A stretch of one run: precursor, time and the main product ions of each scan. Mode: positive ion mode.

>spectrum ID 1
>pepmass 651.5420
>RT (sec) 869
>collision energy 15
mz,relative abundance (%)
81.072,2
91.058,3
93.073,3
95.085,1
95.092,1
96.094,2
101.109,3
105.073,5
117.071,2
119.088,4
129.072,2
131.090,1
133.102,1
143.090,4
145.104,2
147.117,2
156.085,1
161.134,2
183.118,1
184.122,1
187.112,1
195.174,2
215.181,1
227.010,1
227.182,1
265.197,3
309.046,1
341.308,1
341.315,2
342.090,1
461.365,2
478.179,2
530.252,1
555.476,2
585.444,1
651.542,100
//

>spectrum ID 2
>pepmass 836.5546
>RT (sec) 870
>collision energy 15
mz,relative abundance (%)
329.157,3
341.310,7
342.309,3
385.275,3
651.542,100
652.544,51
653.554,16
654.557,3
836.558,7
//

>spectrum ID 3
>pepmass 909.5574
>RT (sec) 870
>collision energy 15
mz,relative abundance (%)
133.104,2
161.136,2
203.055,2
265.010,5
283.023,82
284.028,4
304.129,2
341.306,3
341.316,2
342.257,2
443.264,2
627.544,9
628.536,2
628.550,3
649.521,33
650.529,17
651.528,3
653.543,3
909.557,100
//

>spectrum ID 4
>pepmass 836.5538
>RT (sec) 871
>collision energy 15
mz,relative abundance (%)
91.054,2
329.156,5
341.310,8
651.542,100
652.546,52
653.551,15
654.545,3
654.575,2
836.552,14
//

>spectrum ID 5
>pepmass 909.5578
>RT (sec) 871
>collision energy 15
mz,relative abundance (%)
149.132,1
265.010,4
283.023,70
284.027,8
285.028,3
341.311,6
543.768,2
568.823,2
609.496,4
627.543,10
628.547,4
649.527,24
650.527,11
650.544,3
651.533,3
667.533,2
761.881,2
767.825,3
789.254,2
803.543,2
901.085,2
909.556,100
//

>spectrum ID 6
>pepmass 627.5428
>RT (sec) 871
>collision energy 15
mz,relative abundance (%)
81.071,2
91.056,4
93.071,1
95.087,4
105.072,4
106.073,1
109.103,1
119.087,3
123.118,1
129.070,2
131.087,3
133.104,3
145.104,2
147.120,1
157.103,2
161.135,1
171.118,1
203.182,3
269.230,2
339.295,1
341.309,43
342.314,11
395.321,2
627.543,100
//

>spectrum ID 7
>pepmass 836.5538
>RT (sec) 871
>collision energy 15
mz,relative abundance (%)
171.116,2
329.157,12
331.168,3
341.309,4
428.044,6
651.542,100
652.548,58
653.547,19
654.548,3
830.742,2
836.548,10
//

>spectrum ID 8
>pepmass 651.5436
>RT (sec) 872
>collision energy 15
mz,relative abundance (%)
70.067,1
79.056,4
96.090,1
105.070,2
105.073,2
110.106,2
116.066,2
119.087,3
121.106,1
123.116,2
126.129,2
133.105,2
144.097,1
156.093,2
161.133,1
169.105,2
183.116,2
187.936,2
199.151,1
200.151,2
201.170,3
207.120,1
215.149,1
224.164,2
254.925,2
261.134,2
340.286,1
341.312,4
385.904,2
402.966,2
463.261,1
551.249,2
600.312,1
625.377,2
640.090,1
651.545,100
//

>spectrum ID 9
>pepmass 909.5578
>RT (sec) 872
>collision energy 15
mz,relative abundance (%)
117.072,2
201.165,2
203.055,2
265.013,3
283.022,85
284.027,5
285.025,3
341.310,6
443.256,3
627.539,6
628.539,2
628.553,2
649.527,30
650.529,15
651.537,5
667.534,4
846.977,2
895.033,2
909.557,100
//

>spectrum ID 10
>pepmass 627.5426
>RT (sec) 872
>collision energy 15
mz,relative abundance (%)
57.954,1
64.915,1
79.055,3
81.071,1
91.056,4
93.072,1
95.087,3
96.092,1
105.072,2
109.103,2
111.122,2
117.071,2
119.088,5
121.101,1
123.120,2
131.089,2
133.104,2
135.118,2
143.089,1
157.101,2
159.121,1
173.136,1
189.172,1
203.184,4
269.231,4
341.310,53
342.313,11
343.265,1
343.318,3
395.321,3
540.350,1
577.220,1
627.543,100
//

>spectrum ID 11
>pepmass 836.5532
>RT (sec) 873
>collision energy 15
mz,relative abundance (%)
116.060,3
136.064,6
137.068,2
159.059,2
207.999,2
243.122,5
261.137,2
262.152,2
311.245,3
329.157,49
330.071,4
330.161,9
331.152,2
331.173,8
332.153,2
386.283,2
428.041,8
487.346,3
595.252,3
614.523,2
650.535,2
651.543,100
652.547,52
653.553,14
654.544,2
722.602,2
759.416,2
836.547,8
836.562,4
//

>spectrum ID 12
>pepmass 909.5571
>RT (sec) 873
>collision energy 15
mz,relative abundance (%)
70.069,2
129.105,1
131.087,2
203.057,3
264.301,1
265.014,4
283.022,64
284.024,5
285.026,1
341.312,4
353.438,1
379.176,2
587.330,1
605.310,2
627.529,5
627.546,5
627.558,1
628.541,4
628.553,2
649.523,25
650.525,7
650.539,2
651.523,2
704.359,1
782.287,2
854.408,1
909.556,100
//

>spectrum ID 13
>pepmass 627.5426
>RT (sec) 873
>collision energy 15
mz,relative abundance (%)
81.071,4
91.056,6
93.071,1
95.087,2
105.072,5
107.089,2
109.105,3
110.109,2
117.071,3
119.088,5
128.063,2
129.072,1
131.088,2
133.103,2
135.119,2
143.088,2
145.103,2
171.118,2
172.124,1
185.134,2
201.167,1
203.183,5
269.229,4
287.236,1
315.716,1
339.296,2
341.310,49
342.311,11
343.323,3
395.317,2
497.078,1
627.542,100
//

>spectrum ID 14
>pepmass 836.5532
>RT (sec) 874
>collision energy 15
mz,relative abundance (%)
133.101,2
136.063,8
159.061,4
189.168,3
227.086,7
329.157,48
330.157,9
330.166,3
331.159,3
331.171,13
332.175,2
341.307,6
342.314,4
343.313,3
385.282,4
398.274,3
410.027,6
427.131,2
428.040,18
458.410,2
464.470,3
544.281,2
651.500,3
651.540,100
652.544,48
653.547,11
653.561,5
679.709,4
757.736,2
836.543,13
//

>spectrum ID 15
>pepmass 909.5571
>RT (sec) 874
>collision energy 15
mz,relative abundance (%)
203.054,3
265.007,3
283.022,56
283.244,1
284.027,3
325.247,2
341.312,3
342.313,2
464.755,2
554.284,1
627.534,3
627.546,9
627.562,2
628.539,2
628.555,2
649.525,18
650.517,5
650.531,6
651.520,2
651.538,2
652.530,2
667.525,1
668.543,2
679.357,2
686.601,2
692.302,3
711.345,1
747.648,1
787.487,2
822.971,1
831.588,2
864.229,1
870.026,1
880.043,1
900.454,3
909.557,100
//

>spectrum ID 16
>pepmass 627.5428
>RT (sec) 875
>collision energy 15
mz,relative abundance (%)
79.056,3
91.056,3
93.075,2
95.090,3
97.103,2
105.071,2
109.102,2
119.087,7
131.084,2
133.102,2
145.102,1
147.112,2
147.119,2
159.119,3
163.148,2
185.135,2
186.824,2
203.184,4
208.187,2
217.194,2
218.168,1
247.247,1
269.229,2
271.794,2
287.236,2
323.943,2
341.309,53
342.314,15
395.318,2
434.878,2
452.541,5
481.756,2
485.270,2
540.514,3
604.745,2
627.542,100
//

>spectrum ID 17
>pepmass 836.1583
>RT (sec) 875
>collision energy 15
mz,relative abundance (%)
99.060,5
117.074,4
119.089,3
120.084,3
136.063,7
223.150,3
261.130,7
268.172,3
329.157,71
330.153,5
330.164,13
331.172,15
332.174,4
332.811,4
341.307,7
342.313,5
374.174,3
385.279,4
428.039,11
471.340,4
513.966,3
562.908,7
599.322,4
600.323,4
641.805,5
649.440,3
651.544,100
652.544,41
653.553,7
669.000,4
778.133,4
818.425,3
825.773,4
831.456,6
834.170,4
836.161,14
//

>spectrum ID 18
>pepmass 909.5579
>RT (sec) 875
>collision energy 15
mz,relative abundance (%)
110.072,3
116.923,3
147.119,3
283.023,98
284.027,8
341.309,9
443.256,2
537.281,2
566.456,3
580.762,3
627.543,8
634.350,3
649.525,25
650.529,11
651.535,3
653.544,3
667.533,3
669.534,2
692.760,2
713.525,6
764.065,4
799.776,2
808.908,4
847.125,2
847.490,2
860.494,2
890.466,3
893.824,3
901.623,4
901.767,3
909.559,100
//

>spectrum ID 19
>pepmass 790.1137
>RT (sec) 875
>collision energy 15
mz,relative abundance (%)
142.089,6
243.121,8
253.103,4
261.130,100
262.133,7
283.109,5
296.958,16
312.051,17
313.060,7
314.966,23
314.976,4
330.065,47
331.067,8
334.034,18
352.054,6
353.734,5
363.081,20
364.076,5
381.089,38
381.096,18
389.459,5
409.362,5
432.017,5
450.017,6
450.026,16
451.033,8
529.985,4
529.995,6
567.805,6
680.066,5
683.558,8
686.948,4
746.198,10
757.676,6
768.210,8
790.112,60
//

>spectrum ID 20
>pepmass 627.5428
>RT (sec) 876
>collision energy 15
mz,relative abundance (%)
81.073,3
91.057,8
105.071,5
117.070,2
119.088,3
123.084,2
129.073,1
131.088,4
135.081,1
175.115,1
176.153,1
185.133,2
187.156,3
200.908,1
203.182,7
204.186,2
221.133,1
232.129,1
233.054,3
235.004,2
241.196,2
249.261,2
269.237,3
270.942,1
275.004,5
280.142,2
285.286,2
307.244,2
341.309,51
342.311,15
343.317,2
395.311,2
542.827,2
548.382,1
560.154,2
627.543,100
//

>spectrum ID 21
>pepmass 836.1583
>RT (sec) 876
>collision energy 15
mz,relative abundance (%)
70.065,6
91.055,8
169.137,5
183.118,4
227.085,5
228.093,5
313.270,4
329.157,72
330.158,17
330.166,4
331.167,7
331.175,7
341.310,6
428.039,11
429.041,7
436.240,4
468.796,6
504.272,4
517.323,4
553.254,6
559.042,5
577.748,4
651.544,100
651.592,4
652.543,47
653.546,15
654.559,4
720.900,4
722.092,5
723.823,5
745.733,4
778.061,4
808.222,6
814.692,4
836.152,18
836.167,7
//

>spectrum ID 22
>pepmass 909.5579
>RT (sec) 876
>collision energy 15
mz,relative abundance (%)
86.097,3
123.122,4
131.087,4
203.054,3
265.013,3
283.022,76
284.024,7
341.309,4
488.375,4
545.326,3
550.789,3
584.238,3
627.534,9
627.553,6
635.091,5
642.448,3
649.524,33
650.532,8
651.524,3
668.411,3
748.415,3
758.424,5
765.907,6
777.159,5
783.537,5
796.673,3
798.732,3
822.369,3
828.928,3
830.959,3
851.420,4
869.756,3
874.466,3
881.976,3
900.836,4
909.557,100
//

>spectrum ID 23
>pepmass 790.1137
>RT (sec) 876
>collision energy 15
mz,relative abundance (%)
173.075,6
175.055,5
178.799,5
205.025,11
216.991,6
227.105,6
229.132,5
243.120,13
261.129,100
262.130,9
262.139,9
283.108,5
283.114,11
284.113,7
296.959,6
312.052,9
314.968,9
330.066,23
331.065,5
334.037,9
363.074,6
363.084,16
381.093,27
382.087,5
382.097,8
432.015,14
433.087,6
450.022,27
461.250,5
514.522,8
529.983,6
646.283,5
679.338,5
723.625,6
778.150,10
790.118,66
//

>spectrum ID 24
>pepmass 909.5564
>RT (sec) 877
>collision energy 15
mz,relative abundance (%)
115.052,4
203.053,5
283.023,78
284.021,7
330.954,7
341.312,7
411.479,5
430.146,5
441.737,6
627.538,11
649.522,27
649.533,8
667.534,6
669.336,5
687.950,7
752.963,10
759.096,7
761.039,5
769.373,5
791.787,12
792.460,9
801.669,4
809.351,5
812.369,5
855.981,5
856.086,13
858.565,5
869.654,4
873.413,6
891.380,15
893.446,7
898.109,6
899.973,8
903.742,6
905.974,7
909.554,100
//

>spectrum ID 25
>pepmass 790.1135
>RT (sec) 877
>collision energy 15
mz,relative abundance (%)
181.100,10
187.111,14
205.025,12
245.130,8
261.130,100
262.128,18
271.296,7
312.054,32
314.969,12
330.063,33
334.036,44
336.046,12
352.046,12
363.079,17
364.087,22
381.090,42
381.307,8
386.254,13
432.012,11
450.024,18
486.226,7
529.993,12
531.991,9
545.545,16
546.727,8
637.973,9
669.393,8
694.389,10
716.354,12
757.889,11
768.042,12
782.805,14
786.070,12
786.851,20
788.022,9
790.111,52
//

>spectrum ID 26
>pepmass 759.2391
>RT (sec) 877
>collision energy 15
mz,relative abundance (%)
68.051,10
84.043,9
84.046,12
126.057,23
138.058,85
139.059,14
144.069,35
156.070,6
168.068,16
186.078,44
194.099,6
204.091,61
335.810,6
357.409,11
380.121,100
381.126,8
382.119,6
383.897,7
440.844,8
470.228,7
475.544,9
530.275,10
558.477,6
583.205,10
595.729,6
600.164,6
625.297,8
664.944,6
681.614,19
701.811,9
709.018,9
711.928,8
716.406,7
720.577,9
757.432,14
759.236,39
//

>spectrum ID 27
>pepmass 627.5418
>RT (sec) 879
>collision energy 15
mz,relative abundance (%)
67.056,4
93.075,3
110.109,2
125.101,7
129.066,3
136.063,2
143.087,2
144.088,3
145.108,4
155.090,4
161.100,3
171.116,4
173.133,8
175.119,6
179.089,8
199.153,10
203.180,7
203.189,2
270.234,3
287.242,5
327.177,7
341.310,49
341.399,2
342.302,6
342.314,7
343.311,3
343.877,2
435.351,2
461.244,5
532.517,3
563.828,2
568.668,3
573.504,5
592.716,4
593.239,4
627.542,100
//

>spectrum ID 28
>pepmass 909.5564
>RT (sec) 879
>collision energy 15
mz,relative abundance (%)
84.082,16
136.076,23
249.130,11
283.022,81
294.135,15
331.159,12
363.070,12
430.174,14
492.243,13
499.260,19
511.295,20
526.343,11
546.573,12
581.333,13
633.254,13
647.644,71
649.521,43
649.792,16
650.522,12
651.524,12
677.337,17
678.542,18
690.373,13
721.370,14
727.902,13
754.856,19
762.893,15
808.565,14
834.135,13
861.173,14
862.227,18
863.425,13
872.770,17
876.847,21
892.421,14
909.559,100
//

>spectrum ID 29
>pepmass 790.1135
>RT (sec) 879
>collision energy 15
mz,relative abundance (%)
61.963,23
159.091,13
176.083,21
201.092,16
214.080,13
215.146,28
217.086,18
221.060,14
224.183,23
243.119,29
261.130,100
262.129,15
264.134,15
278.114,17
283.111,28
312.055,20
330.063,48
363.081,15
381.094,41
382.094,37
432.021,20
505.279,13
508.016,16
529.989,14
584.973,23
611.122,23
611.681,32
617.255,14
622.299,14
639.216,17
669.592,42
678.397,16
690.730,20
780.410,14
781.282,16
790.115,43
//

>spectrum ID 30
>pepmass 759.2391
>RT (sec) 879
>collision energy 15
mz,relative abundance (%)
84.045,21
96.045,7
98.062,7
126.057,28
127.063,7
138.058,100
140.058,7
144.065,13
168.065,12
168.069,21
169.065,7
184.076,8
186.079,41
186.161,6
204.090,47
205.093,16
217.105,7
260.083,7
283.137,6
295.154,7
296.135,7
380.125,93
381.122,8
392.198,7
471.222,7
481.205,8
497.734,7
536.291,7
562.347,8
606.637,8
633.318,6
652.005,9
664.814,16
718.379,6
723.373,9
759.237,44
//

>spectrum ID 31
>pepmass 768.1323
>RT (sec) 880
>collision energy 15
mz,relative abundance (%)
52.078,13
52.933,6
55.070,6
57.073,6
67.984,7
82.085,10
89.044,7
90.027,8
93.083,6
100.101,6
100.933,7
101.870,6
102.985,6
120.928,5
124.019,8
126.030,6
131.162,10
132.891,6
136.064,12
174.105,6
177.011,10
186.855,9
200.222,14
222.178,7
243.019,6
243.118,6
261.130,100
262.130,8
285.805,6
302.863,7
319.367,6
377.799,5
428.042,9
597.354,6
635.878,5
768.131,15
//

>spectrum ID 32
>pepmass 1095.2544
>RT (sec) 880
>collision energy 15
mz,relative abundance (%)
180.984,48
191.932,29
229.873,28
344.351,67
483.326,38
590.329,31
790.547,33
835.834,28
895.790,33
931.996,28
941.823,29
951.122,59
955.205,33
980.669,30
998.701,31
1007.028,28
1008.429,31
1008.999,42
1040.439,50
1041.268,34
1049.188,37
1065.280,28
1069.969,28
1074.305,44
1074.898,43
1077.424,33
1081.915,43
1084.931,100
1086.757,77
1086.800,37
1089.237,30
1090.956,53
1092.203,49
1092.413,54
1092.890,54
1093.475,46
//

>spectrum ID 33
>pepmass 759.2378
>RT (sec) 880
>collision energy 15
mz,relative abundance (%)
84.047,17
96.046,13
98.062,14
99.852,8
126.056,35
128.065,8
138.055,41
138.059,100
138.129,13
144.067,14
168.067,10
185.135,10
186.077,34
186.084,25
187.076,10
204.089,54
357.220,9
362.226,7
380.121,59
389.207,8
389.357,12
511.305,11
523.244,10
552.265,8
575.308,8
577.820,15
590.479,9
594.665,29
665.290,8
673.861,11
684.034,9
707.873,10
712.400,14
731.448,9
755.362,23
759.230,33
//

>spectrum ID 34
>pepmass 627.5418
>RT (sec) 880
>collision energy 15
mz,relative abundance (%)
91.058,7
129.073,7
137.098,10
143.089,10
156.096,17
157.105,9
159.077,16
162.057,7
185.133,8
189.167,15
203.181,32
254.306,8
255.213,10
267.266,17
270.174,10
270.229,7
270.236,10
285.279,9
291.946,7
308.128,9
310.216,10
323.299,11
339.290,9
341.310,94
342.315,50
366.021,10
395.317,29
407.236,30
419.905,46
486.952,7
558.459,32
579.530,8
601.974,10
602.660,12
627.537,100
627.547,81
//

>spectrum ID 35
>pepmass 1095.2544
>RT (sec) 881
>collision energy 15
mz,relative abundance (%)
292.731,29
804.045,52
825.136,27
841.875,35
851.038,28
904.659,33
914.648,38
920.787,31
925.471,28
929.173,26
946.505,38
967.046,48
981.134,52
995.806,33
999.791,62
1008.040,34
1042.396,28
1059.806,52
1061.258,32
1062.420,33
1065.953,34
1068.940,27
1072.293,65
1073.184,81
1079.119,34
1081.885,56
1082.113,29
1087.117,38
1087.254,49
1088.501,28
1088.798,45
1090.140,70
1091.640,100
1091.941,80
1093.400,52
1093.566,32
//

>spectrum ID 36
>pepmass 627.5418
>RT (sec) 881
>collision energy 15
mz,relative abundance (%)
88.123,4
91.054,4
95.087,11
105.071,10
109.065,7
120.014,6
129.070,6
133.102,21
147.115,6
155.090,15
157.100,5
159.061,4
171.164,3
185.136,5
203.185,5
204.183,7
254.057,9
259.240,5
269.234,8
341.308,60
342.308,5
343.198,4
345.965,4
375.872,6
395.321,4
413.179,6
444.019,7
448.507,9
448.881,17
488.844,5
555.304,4
559.044,5
603.841,4
604.375,4
613.282,4
627.543,100
//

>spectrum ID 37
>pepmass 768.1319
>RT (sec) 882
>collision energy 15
mz,relative abundance (%)
50.903,10
51.008,8
52.982,13
56.078,29
56.993,15
58.977,11
59.084,9
61.919,10
61.948,10
63.939,14
64.895,16
64.991,8
70.990,20
76.078,8
85.914,10
88.968,13
109.929,11
119.893,14
136.064,15
152.154,9
154.202,8
159.061,9
180.202,10
202.242,11
221.866,9
261.130,100
262.135,17
263.127,11
267.028,8
330.679,18
347.018,9
428.040,22
515.128,8
605.335,9
691.409,9
768.142,10
//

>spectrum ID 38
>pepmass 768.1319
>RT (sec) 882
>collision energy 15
mz,relative abundance (%)
99.055,3
114.040,8
136.063,18
159.065,7
203.011,5
243.120,3
243.124,5
261.130,100
262.133,11
262.141,7
263.131,9
266.184,9
303.800,3
334.110,6
341.872,5
343.105,3
358.080,5
367.129,4
372.441,3
417.172,4
428.042,16
445.231,3
451.283,3
501.214,3
508.017,3
548.855,6
605.991,3
609.266,5
633.350,4
693.008,6
697.271,5
735.408,3
744.742,4
752.137,5
758.274,4
768.132,18
//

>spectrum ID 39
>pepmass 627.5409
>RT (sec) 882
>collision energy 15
mz,relative abundance (%)
67.056,4
77.040,5
84.042,10
93.071,5
95.085,5
97.030,5
128.066,5
131.092,7
132.938,4
133.104,6
144.089,6
230.018,10
252.112,4
269.232,6
308.255,5
315.733,9
339.291,7
341.310,26
342.311,17
343.312,4
343.785,6
391.891,7
405.199,5
409.159,5
420.358,4
421.371,6
428.752,6
430.337,6
441.289,4
476.847,21
485.163,5
488.437,5
511.880,25
540.838,4
613.558,10
627.542,100
//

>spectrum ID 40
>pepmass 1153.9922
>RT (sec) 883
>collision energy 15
mz,relative abundance (%)
54.925,45
69.926,37
155.861,37
659.516,40
911.149,57
952.084,46
962.531,60
982.529,49
983.793,45
1001.870,73
1004.026,36
1012.405,55
1012.719,49
1021.097,41
1036.020,55
1041.959,40
1052.236,67
1055.669,42
1059.054,39
1062.654,58
1069.999,45
1097.117,41
1097.325,99
1099.453,37
1112.507,39
1123.840,71
1126.463,37
1128.404,38
1130.394,50
1134.032,38
1137.401,36
1141.632,48
1144.482,42
1144.917,37
1148.500,100
1152.354,47
//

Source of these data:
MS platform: Waters SYNAPT G2-S
